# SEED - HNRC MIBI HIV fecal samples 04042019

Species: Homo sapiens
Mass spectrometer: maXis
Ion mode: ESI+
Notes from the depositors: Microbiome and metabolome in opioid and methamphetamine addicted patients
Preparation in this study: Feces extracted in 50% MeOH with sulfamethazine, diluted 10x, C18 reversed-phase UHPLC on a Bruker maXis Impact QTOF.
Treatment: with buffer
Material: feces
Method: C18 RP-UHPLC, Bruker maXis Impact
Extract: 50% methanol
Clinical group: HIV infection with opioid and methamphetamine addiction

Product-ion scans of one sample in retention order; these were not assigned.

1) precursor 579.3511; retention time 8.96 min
579.3509(100)
233.1926(3)
147.0811(3)
277.2153(3)
121.0647(2)
524.2956(1)
184.8889(1)
451.2336(1)
171.1219(1)

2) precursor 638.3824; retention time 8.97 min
638.3810(100)
625.3924(10)
636.5742(8)
277.2212(5)
233.1895(5)
626.3978(3)
89.0613(2)
636.1511(2)
581.3548(2)
582.3689(2)
165.0958(2)
636.3724(2)
635.1511(2)

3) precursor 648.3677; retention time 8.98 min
648.3687(100)
233.1920(4)
625.3943(4)
581.3694(3)
277.2172(3)
537.3427(3)
616.3807(2)
121.0653(1)
616.8873(1)
493.3168(1)
165.0911(1)
626.3960(1)
563.3591(1)
407.2038(1)
266.2862(1)
147.0808(1)
449.2897(1)
149.0970(1)
451.2346(1)
607.3801(1)
133.0872(1)
582.3677(1)
89.0616(1)
363.1757(1)
278.2248(1)
646.3870(1)
645.8878(1)
494.3191(1)

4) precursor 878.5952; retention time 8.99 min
878.5964(100)
254.2129(2)
255.2144(1)
858.6191(1)
857.6187(1)

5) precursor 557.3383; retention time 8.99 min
557.3378(100)
184.8897(3)
233.1869(2)
80.9503(2)
463.2784(2)
165.0929(2)

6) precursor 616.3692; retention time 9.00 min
616.3694(100)
540.0086(21)
477.9876(11)
558.0185(6)
393.9765(6)
331.9543(5)
475.9934(5)
415.9714(5)
455.9985(4)
451.2325(4)
363.1763(4)
233.1917(4)
581.3725(4)
413.9737(4)
121.0672(4)
234.1957(3)
277.2170(3)
351.9612(2)
133.0859(2)
125.9917(2)
349.9657(2)
579.3569(2)
371.9664(2)
289.9451(2)
407.2055(2)
288.9298(2)
303.2252(2)
147.0823(2)
608.3633(2)
290.9295(2)

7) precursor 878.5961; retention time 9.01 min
878.5964(100)
254.2117(1)
255.2144(1)

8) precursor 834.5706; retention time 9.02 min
834.5701(100)
254.2130(1)
255.2167(1)

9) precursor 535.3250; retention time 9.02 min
535.3235(100)
495.2994(34)
496.2946(7)
299.3129(6)
282.2852(5)
418.2627(4)
184.8914(4)
533.3234(3)

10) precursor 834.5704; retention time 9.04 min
834.5702(100)
254.2140(1)
255.2165(1)
776.5421(1)

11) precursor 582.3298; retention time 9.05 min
582.3278(100)
493.3150(4)
537.3400(3)
233.1918(2)
449.2858(2)
550.3453(1)
519.3323(1)
563.3590(1)
538.3384(1)
579.3415(1)
494.3164(1)
405.2599(1)
277.2147(1)
149.0981(1)
147.0817(1)
431.2704(1)
450.2979(1)
121.0653(1)

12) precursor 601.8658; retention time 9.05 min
581.3649(100)
233.1915(88)
493.3123(82)
537.3334(77)
277.2170(54)
449.2912(40)
538.3458(29)
133.0865(28)
475.2996(21)
177.1272(18)
121.0653(17)
572.8641(17)
147.0814(16)
80.9492(15)
159.1196(15)
599.4509(14)
234.1926(14)

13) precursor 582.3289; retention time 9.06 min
582.3286(100)
493.3165(4)
449.2897(3)
233.1905(3)
537.3420(3)
563.3517(2)
121.0671(1)
450.2973(1)
431.2838(1)
538.3463(1)
475.3026(1)
147.0763(1)
550.8558(1)
277.2200(1)
234.1934(1)
494.3168(1)
526.7776(1)
539.3458(1)
519.3372(1)
271.1489(1)
149.0978(1)
526.2635(1)
550.3509(1)
343.2202(1)
228.1454(1)
465.2422(1)
513.2642(1)
315.1870(1)
580.3610(1)
362.2062(1)
331.1722(1)

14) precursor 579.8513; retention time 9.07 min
493.3141(100)
537.3433(96)
449.2871(79)
233.1892(50)
147.0822(44)
277.2204(37)
538.3387(32)
234.1930(29)
563.3530(27)
121.0648(21)
519.3392(20)
405.2617(20)
151.0349(19)
342.7765(17)
271.1563(16)

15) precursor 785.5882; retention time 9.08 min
254.2125(100)
298.2384(26)
768.5595(25)
586.3942(21)
255.2166(19)
769.5647(16)
587.4016(10)
277.2156(5)
770.5731(5)
783.5123(4)
386.2926(4)
656.4442(4)
299.2398(4)
524.4987(4)
339.2899(4)
342.2603(4)
474.2696(4)
233.1940(3)

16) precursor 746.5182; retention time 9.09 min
746.5179(100)

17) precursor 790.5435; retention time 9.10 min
790.5439(100)
254.2108(1)

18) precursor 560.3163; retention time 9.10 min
560.3152(100)
537.3419(9)
493.3111(5)
449.2911(4)
233.1906(3)
538.3366(3)
519.3322(2)
279.2309(2)
242.8524(2)
121.0700(1)
133.0862(1)
494.3177(1)

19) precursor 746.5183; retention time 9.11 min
746.5180(100)

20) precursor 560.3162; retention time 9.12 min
560.3148(100)
233.1922(8)
537.3468(8)
184.8904(6)
449.2852(5)
493.3219(5)

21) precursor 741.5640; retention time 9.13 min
254.2127(100)
739.4725(57)
542.3710(28)
724.5360(27)
298.2402(21)
725.5382(14)
255.2180(9)
543.3702(8)
612.4058(7)
164.9210(6)
726.5372(6)
133.0851(5)
739.3960(4)
299.2339(4)
493.3039(4)
430.2437(4)
107.9733(3)
277.2183(3)

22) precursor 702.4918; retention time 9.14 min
702.4918(100)
449.2894(1)

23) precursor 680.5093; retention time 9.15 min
254.2133(100)
498.3457(31)
255.2144(24)
298.2397(20)
499.3470(17)
538.5170(14)
680.5083(12)
142.9378(7)
536.5063(6)
678.5769(6)
233.1918(6)
568.3857(5)
386.2197(5)
539.5178(5)
277.2183(4)
315.1775(4)
299.2416(4)

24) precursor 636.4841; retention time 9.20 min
254.2121(100)
454.3200(62)
298.2415(24)
255.2169(23)
494.4931(21)
455.3211(16)
342.1965(15)
634.1544(7)
636.4810(7)
216.9292(6)
184.8887(6)
633.1510(5)
80.9486(5)
524.3591(5)
633.4615(5)
233.1908(5)
299.2433(5)
300.2477(4)
495.4875(4)

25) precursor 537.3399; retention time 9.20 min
537.3389(100)
282.2779(13)
281.2967(3)

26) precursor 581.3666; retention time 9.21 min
581.3643(100)
184.8906(3)
164.9200(2)

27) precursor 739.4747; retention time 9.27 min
739.4758(100)
736.5305(9)
737.5391(8)
164.9174(5)
669.4222(4)
504.6636(4)

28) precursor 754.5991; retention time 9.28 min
694.5779(100)
754.6000(71)
695.5813(60)
255.2125(59)
676.5668(27)
537.4690(17)
696.5816(17)
677.5745(13)
693.5674(12)
647.5400(11)
692.5526(11)
736.5827(11)
161.1313(9)
256.2136(9)
737.5937(8)
648.5355(7)
752.4781(7)
178.1250(7)
538.4760(7)
752.5839(7)
147.1197(6)
161.0960(6)
107.0849(5)
121.0666(5)
135.0831(4)
539.4771(4)
216.9217(4)
734.5668(4)
164.1118(4)
273.2223(4)
147.0836(3)
427.3176(3)
81.0361(3)
179.1052(3)
678.5811(3)
173.1315(3)

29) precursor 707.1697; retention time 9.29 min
707.1694(100)
355.2669(7)
357.0681(7)
299.0666(6)
358.0671(5)
225.0415(5)
281.0515(5)
337.2515(5)
309.2606(4)
223.0655(4)
286.0097(4)
355.0720(4)
431.0856(4)
224.0671(3)
373.1012(3)
73.0495(3)
184.8915(3)
430.0881(3)
703.5134(3)
245.1564(3)
705.4516(3)
227.1441(2)
301.0640(2)

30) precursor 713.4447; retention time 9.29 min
713.4434(100)
710.1692(28)
711.1638(14)
242.8497(6)
159.1166(6)
415.3098(6)
412.2768(5)
427.3274(5)
149.1338(4)
255.2100(4)
337.2577(4)

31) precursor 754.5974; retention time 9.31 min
694.5770(100)
754.5978(74)
695.5793(50)
255.2138(38)
676.5702(27)
736.5858(18)
677.5698(14)
647.5394(14)
537.4667(13)
696.5840(12)
538.4768(8)
256.2137(7)
717.5088(7)
161.1347(7)
737.5903(7)
752.5779(6)
692.5687(6)
161.0998(5)
648.5362(5)
693.5825(5)
133.1018(5)
147.0820(4)
751.5139(4)
145.1010(4)
752.4922(4)
182.1200(4)
697.5843(3)
738.5995(3)
165.0922(3)
185.1359(3)
178.1258(3)
412.3189(3)
676.4983(3)

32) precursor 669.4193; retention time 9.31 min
669.4184(100)
355.2649(14)
359.0299(8)
666.6065(4)
360.0259(4)
309.2551(4)
356.2712(3)
357.2739(3)
225.0439(3)
355.0669(3)
140.0676(3)
361.0281(3)
337.2542(3)
429.0937(3)
147.0660(3)
341.0205(3)
201.1656(2)
284.8078(2)

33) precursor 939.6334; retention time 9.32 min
939.6375(100)
227.2020(5)
140.0688(2)
935.6497(1)
537.3519(1)
228.2092(1)

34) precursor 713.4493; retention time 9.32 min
713.4460(100)
536.5045(33)
710.1636(26)
414.3014(25)
339.2705(16)
711.1638(14)
521.2704(8)
415.2988(7)
428.2782(6)
175.1508(5)
149.1344(5)
196.8636(4)
264.2661(4)
537.5031(4)
554.5182(4)
282.2831(4)
203.1809(4)
381.2971(4)

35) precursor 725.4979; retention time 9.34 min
725.4949(100)
668.5770(4)
723.5127(3)
722.4836(3)
669.5754(3)
721.5439(2)
242.8501(2)

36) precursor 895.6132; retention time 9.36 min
895.6131(100)
227.2023(3)
228.2061(1)
277.2190(1)
892.6699(1)
891.6575(1)

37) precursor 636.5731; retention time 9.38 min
636.5721(100)
494.4940(9)
601.4218(7)
633.4714(6)
634.1589(5)
548.4314(5)
242.8470(4)
380.3347(4)
633.1522(4)
421.2679(3)
634.4901(3)
334.2443(3)
244.8465(3)

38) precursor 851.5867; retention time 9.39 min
851.5856(100)
227.2019(3)
228.2051(1)
848.6298(1)

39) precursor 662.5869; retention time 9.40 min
662.5873(100)
380.3323(4)
623.3992(3)
184.8904(2)
660.6348(2)
247.1702(1)
624.4080(1)
226.9580(1)

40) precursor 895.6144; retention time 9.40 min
895.6134(100)
892.5847(4)
227.1943(4)
